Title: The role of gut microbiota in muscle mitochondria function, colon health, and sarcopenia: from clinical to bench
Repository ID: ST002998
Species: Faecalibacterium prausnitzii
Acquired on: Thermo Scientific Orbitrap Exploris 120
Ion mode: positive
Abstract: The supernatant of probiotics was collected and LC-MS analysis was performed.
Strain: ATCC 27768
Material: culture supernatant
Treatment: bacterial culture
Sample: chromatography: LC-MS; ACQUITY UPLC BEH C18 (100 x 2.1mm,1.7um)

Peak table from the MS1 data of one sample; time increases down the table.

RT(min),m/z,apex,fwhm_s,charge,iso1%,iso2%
3.31,876.4,3.1e5,4,-,-,-
3.31,141.1,2.9e5,11,-,-,-
3.31,1106.5,2.7e5,3,-,-,-
3.32,524.2,1.8e6,3,-,-,-
3.32,710.4,1.6e6,3,-,-,-
3.32,775.4,1.5e6,6,-,-,-
3.32,748.4,1.3e6,3,1,37,-
3.32,338.1,9.6e5,3,-,-,-
3.32,124.1,8.7e5,3,-,-,-
3.32,813.4,8.0e5,5,-,-,-
3.32,285.1,7.6e5,3,-,-,-
3.32,417.2,7.3e5,4,-,-,-
3.32,476.2,4.9e5,9,-,-,-
3.32,223.1,4.4e5,5,-,-,-
3.32,599.3,4.2e5,3,-,-,-
3.32,883.5,4.2e5,10,1,63,-
3.32,386.2,3.9e5,3,-,-,-
3.32,666.3,3.8e5,7,-,-,-
3.32,305.2,3.6e5,4,-,-,-
3.32,558.3,3.5e5,4,-,-,-
3.32,369.2,2.7e5,5,-,-,-
3.33,239.1,2.5e6,3,-,-,-
3.33,241.1,2.0e6,3,-,-,-
3.33,240.1,1.4e6,3,-,-,-
3.33,280.1,1.2e6,5,-,-,-
3.33,736.4,1.1e6,6,1,43,-
3.33,478.2,9.6e5,5,-,-,-
3.33,1055.1,8.1e5,3,1,67,-
3.33,342.2,6.1e5,4,-,-,-
3.33,367.1,5.6e5,6,-,-,-
3.33,243.1,4.4e5,7,-,-,-
3.33,690.4,4.1e5,10,-,-,-
3.33,316.2,4.1e5,7,-,-,-
3.33,454.3,4.0e5,9,-,-,-
3.33,377.2,3.7e5,5,-,-,-
3.33,198.1,3.2e5,5,-,-,-
3.33,608.8,3.0e5,3,-,-,-
3.33,894.5,2.9e5,4,-,-,-
3.33,914.5,2.8e5,3,-,-,-
3.33,451.2,2.8e5,3,-,-,-
3.33,630.3,2.7e5,5,-,-,-
3.33,593.3,2.6e5,3,-,-,-
3.33,549.2,2.4e5,3,-,-,-
3.33,301.2,2.3e5,5,-,-,-
3.34,829.4,2.5e6,3,1,42,-
3.34,867.4,2.3e6,3,1,42,17
3.34,216.1,2.2e6,3,-,-,-
3.34,653.4,1.9e6,3,1,36,-
3.34,195.1,1.8e6,3,-,-,-
3.34,691.3,1.6e6,3,-,-,-
3.34,897.4,1.4e6,3,-,-,-
3.34,194.1,1.3e6,5,-,-,-
3.34,213.1,1.3e6,3,-,-,-
3.34,1055.6,1.1e6,4,1,31,-
3.34,404.2,8.4e5,4,-,-,-
3.34,190.1,7.3e5,5,-,-,-
3.34,128.1,7.2e5,7,-,-,-
3.34,302.2,6.8e5,12,-,-,-
3.34,157.1,6.3e5,3,-,-,-
3.34,447.2,6.0e5,6,-,-,-
3.34,271.1,5.4e5,3,-,-,-
3.34,286.2,5.2e5,4,-,-,-
3.34,558.8,4.2e5,3,-,-,-
3.34,513.2,3.9e5,9,-,-,-
3.34,521.3,3.0e5,3,-,-,-
3.34,487.2,2.3e5,3,-,-,-
3.35,143.1,3.3e6,3,1,14,-
3.35,619.3,2.2e6,5,-,-,-
3.35,475.2,2.1e6,7,-,-,-
3.35,1036.6,1.7e6,5,-,-,-
3.35,1036.1,1.7e6,4,-,-,-
3.35,859.5,1.7e6,3,1,49,-
3.35,278.1,1.2e6,3,-,-,-
3.35,1045.1,1.0e6,5,-,-,-
3.35,318.2,9.3e5,5,-,-,-
3.35,534.3,8.7e5,3,-,-,-
3.35,383.2,7.3e5,5,-,-,-
3.35,283.1,7.2e5,3,-,-,-
3.35,260.2,5.9e5,5,-,-,-
3.35,319.2,5.6e5,4,-,-,-
3.35,443.2,5.5e5,5,-,-,-
3.35,212.1,4.8e5,5,-,-,-
3.35,494.3,4.7e5,3,-,-,-
3.35,818.5,4.6e5,2,-,-,-
3.35,713.9,4.2e5,7,-,-,-
3.35,1126.6,3.9e5,5,-,-,-
3.35,385.2,3.7e5,4,-,-,-
3.35,273.2,3.7e5,11,-,-,-
3.35,312.2,2.9e5,6,-,-,-
3.35,951.5,2.9e5,3,-,-,-
3.35,586.3,2.8e5,4,-,-,-
3.36,626.3,3.3e6,2,1,38,16
3.36,645.3,3.2e6,5,-,-,-
3.36,253.1,3.2e6,4,-,-,-
3.36,583.2,3.1e6,3,1,30,13
3.36,711.4,2.9e6,3,1,38,-
3.36,698.3,2.6e6,2,1,40,-
3.36,711.9,2.3e6,3,-,-,-
3.36,763.9,2.2e6,5,1,36,-
3.36,756.4,2.0e6,3,1,36,-
